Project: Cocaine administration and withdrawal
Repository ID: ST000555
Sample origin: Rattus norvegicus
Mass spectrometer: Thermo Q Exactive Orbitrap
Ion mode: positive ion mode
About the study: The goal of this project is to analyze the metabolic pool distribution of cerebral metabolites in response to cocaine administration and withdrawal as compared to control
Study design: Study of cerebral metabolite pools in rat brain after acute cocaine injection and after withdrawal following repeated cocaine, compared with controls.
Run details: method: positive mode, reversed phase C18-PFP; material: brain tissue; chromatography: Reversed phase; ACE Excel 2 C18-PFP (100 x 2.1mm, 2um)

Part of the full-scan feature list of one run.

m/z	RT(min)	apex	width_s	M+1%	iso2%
242.2	4.68	2.9e4	5	-	-
595.5	4.68	6.0e4	3	-	-
507.4	4.68	2.8e4	3	-	-
607.7	4.68	2.8e4	2	-	-
255.4	4.69	7.6e4	2	-	-
603.7	4.69	5.2e4	3	-	-
597.9	4.69	4.6e4	2	38	-
261.1	4.69	3.9e4	2	-	-
592.7	4.69	3.2e4	2	-	-
620.7	4.70	8.5e4	2	48	-
95.1	4.70	8.4e4	6	-	-
611.8	4.70	7.4e4	2	-	-
603.3	4.70	5.7e4	3	-	-
613.8	4.70	4.4e4	3	-	-
608.6	4.70	4.0e4	2	-	-
513.0	4.70	3.8e4	2	-	-
601.2	4.70	3.4e4	3	-	-
268.7	4.70	3.3e4	7	-	-
606.8	4.70	2.9e4	3	-	-
520.2	4.70	2.8e4	4	-	-
771.1	4.70	4.1e4	3	-	-
629.6	4.71	5.8e4	3	-	-
630.8	4.71	4.8e4	2	30	-
212.4	4.71	4.0e4	10	-	-
643.5	4.71	3.4e4	2	-	-
543.0	4.71	3.0e4	4	53	-
209.5	4.71	3.0e4	3	-	-
610.3	4.71	3.0e4	3	-	-
626.3	4.71	2.8e4	3	-	-
993.5	4.72	4.8e4	3	-	-
536.0	4.72	3.5e4	4	-	-
624.7	4.72	3.4e4	4	-	-
639.4	4.72	3.4e4	2	-	-
525.0	4.72	3.4e4	2	-	-
619.1	4.72	2.9e4	3	-	-
793.3	4.72	2.8e4	3	-	-
974.0	4.73	7.0e4	3	-	-
401.5	4.73	6.1e4	2	22	-
648.2	4.73	5.5e4	2	30	-
395.3	4.73	4.5e4	3	-	-
549.7	4.73	4.1e4	2	-	-
805.9	4.73	4.1e4	2	-	-
655.7	4.73	3.9e4	2	-	-
656.6	4.73	3.0e4	2	-	-
535.1	4.73	3.0e4	3	-	-
379.2	4.73	4.1e4	2	33	-
558.1	4.73	3.4e4	2	-	-
910.7	4.73	3.2e4	2	-	-
556.9	4.74	3.3e4	3	-	-
566.4	4.74	2.9e4	4	-	-
228.3	4.75	5.1e4	2	-	-
564.4	4.75	3.8e4	3	-	-
561.8	4.75	3.0e4	3	39	-
929.8	4.76	4.3e4	4	-	-
943.4	4.76	8.8e4	3	-	-
244.2	4.76	3.8e4	2	-	-
893.4	4.76	3.6e4	2	-	-
872.2	4.76	2.9e4	3	-	-
194.2	4.76	2.9e4	7	-	-
940.7	4.77	3.2e4	4	-	-
980.3	4.78	5.5e4	3	-	-
946.5	4.78	4.6e4	2	-	-
409.2	4.79	3.7e4	3	29	27
198.2	4.79	1.1e5	8	-	-
951.5	4.79	4.8e4	4	-	-
92.5	4.79	3.1e4	3	-	-
949.1	4.80	9.1e4	3	-	-
949.7	4.81	8.6e4	4	82	-
987.7	4.81	7.1e4	3	-	-
903.3	4.81	4.7e4	3	92	-
208.5	4.81	3.2e4	5	-	-
967.2	4.82	9.6e4	2	-	-
95.3	4.82	9.6e4	5	-	-
898.6	4.82	8.5e4	2	-	-
991.5	4.82	7.6e4	2	-	-
955.1	4.82	6.0e4	3	-	-
963.9	4.82	6.0e4	4	-	-
835.1	4.82	5.4e4	4	-	-
987.2	4.82	5.2e4	2	-	-
812.1	4.82	5.0e4	2	-	-
979.0	4.82	4.8e4	4	-	-
204.1	4.82	4.5e4	9	-	-
919.4	4.82	3.9e4	3	-	-
873.7	4.83	1.1e5	2	-	-
979.5	4.83	1.1e5	4	-	-
947.1	4.83	9.2e4	3	-	-
953.4	4.83	5.3e4	3	-	-
942.8	4.83	5.1e4	1	-	-
892.2	4.83	4.6e4	6	-	-
992.7	4.83	1.0e5	2	-	-
976.7	4.83	6.4e4	2	-	-
929.5	4.83	5.6e4	1	-	-
941.2	4.83	4.0e4	3	-	-
984.9	4.83	3.4e4	4	-	-
200.9	4.84	9.0e4	16	-	-
959.0	4.84	7.1e4	2	89	-
982.9	4.84	6.9e4	5	-	-
914.7	4.84	5.6e4	3	-	-
971.7	4.84	5.4e4	2	-	-
885.6	4.84	3.8e4	4	-	-
747.2	4.84	3.0e4	3	-	-
872.9	4.84	2.8e4	3	-	-
998.6	4.85	8.2e4	1	-	-
780.0	4.85	4.6e4	3	-	-
498.0	4.85	3.9e4	2	27	-
806.4	4.85	3.0e4	3	-	-
910.9	4.85	3.0e4	4	-	-
852.0	4.86	8.9e4	2	29	-
200.1	4.86	4.6e4	13	-	-
785.2	4.86	4.5e4	1	-	-
739.9	4.86	3.8e4	2	-	-
826.9	4.86	7.3e4	3	-	-
165.0	4.86	7.2e4	13	-	-
878.4	4.86	7.1e4	2	33	-
905.6	4.86	5.9e4	3	-	-
913.6	4.86	4.8e4	6	-	-
960.3	4.86	3.7e4	5	-	-
848.0	4.86	3.6e4	3	-	-
844.6	4.86	3.3e4	3	-	-
874.5	4.86	3.3e4	4	-	-
760.0	4.87	2.8e4	3	-	-
853.8	4.88	4.3e4	2	-	-
900.3	4.88	3.3e4	4	-	-
94.2	4.88	2.8e4	13	-	-
907.1	4.89	4.4e4	8	-	-
410.6	4.89	3.9e4	2	37	-
262.3	4.89	3.9e4	4	-	-
403.2	4.89	3.5e4	3	-	-
796.4	4.89	3.1e4	5	-	-
405.5	4.90	1.2e5	2	44	-
253.1	4.90	1.0e5	3	-	-
376.9	4.90	9.7e4	2	-	-
376.0	4.90	7.7e4	4	-	-
374.1	4.90	7.1e4	3	-	-
265.0	4.90	7.0e4	3	-	-
293.5	4.90	6.5e4	4	-	-
263.0	4.90	6.5e4	4	-	-
404.3	4.90	6.1e4	3	-	-
365.1	4.90	5.1e4	2	-	-
404.9	4.90	4.8e4	4	-	-
407.5	4.90	4.5e4	4	-	-
296.9	4.90	4.2e4	2	-	-
264.2	4.90	3.8e4	3	-	-
545.2	4.90	3.7e4	3	-	-
277.1	4.90	3.3e4	4	-	-
310.9	4.90	2.9e4	4	-	-
349.2	4.90	2.9e4	4	-	-
508.2	4.90	2.8e4	1	-	-
408.3	4.91	8.9e4	3	-	-
414.4	4.91	5.0e4	2	-	-
820.1	4.91	4.3e4	4	-	-
410.0	4.91	3.8e4	3	-	-
266.2	4.91	3.1e4	4	-	-
294.0	4.92	5.8e4	7	-	-
270.0	4.92	5.7e4	3	-	-
292.2	4.92	3.0e4	4	-	-
276.9	4.92	3.0e4	6	-	-
278.2	4.92	2.8e4	4	-	-
470.2	4.93	3.3e4	4	-	-
846.6	4.93	3.2e4	2	-	-
475.4	4.93	2.8e4	5	-	-
293.1	4.94	3.1e4	3	-	-
86.6	4.94	4.1e4	11	-	-
505.4	4.95	5.6e4	3	-	-
299.2	4.95	3.9e4	3	-	-
981.5	4.95	3.1e4	2	-	-
473.5	4.96	8.1e4	4	39	-
179.3	4.96	7.6e4	3	-	-
194.2	4.96	3.5e4	14	-	-
473.4	4.97	1.1e5	3	28	-
451.3	4.97	4.7e4	4	-	-
498.2	4.97	5.0e4	3	47	-
467.4	4.97	4.5e4	4	-	-
350.2	4.97	3.3e4	4	-	-
113.2	4.97	2.9e4	20	-	-
250.1	4.98	3.2e4	3	-	-
264.1	5.00	3.5e4	3	-	-
384.0	5.00	3.3e4	2	-	-
304.0	5.00	3.0e4	4	-	-
326.4	5.01	6.5e4	2	-	-
232.1	5.01	4.3e4	3	-	-
215.1	5.01	3.8e4	10	-	-
258.0	5.01	4.8e4	2	-	-
152.2	5.01	3.2e4	20	-	-
300.2	5.02	8.0e4	3	-	-
164.3	5.02	6.0e4	11	-	-
241.2	5.02	2.9e4	5	-	-
337.2	5.02	2.8e4	2	-	-
195.2	5.03	7.7e4	8	-	-
299.3	5.03	6.6e4	5	-	-
233.3	5.03	4.4e4	8	-	-
484.0	5.03	4.3e4	2	-	-
467.1	5.03	3.3e4	3	-	-
254.2	5.03	3.0e4	5	-	-
271.2	5.03	4.8e4	3	-	-
166.1	5.03	4.2e4	19	-	-
248.1	5.03	3.5e4	3	-	-
484.2	5.03	3.5e4	3	-	-
231.2	5.03	3.2e4	18	-	-
446.9	5.03	2.9e4	2	-	-
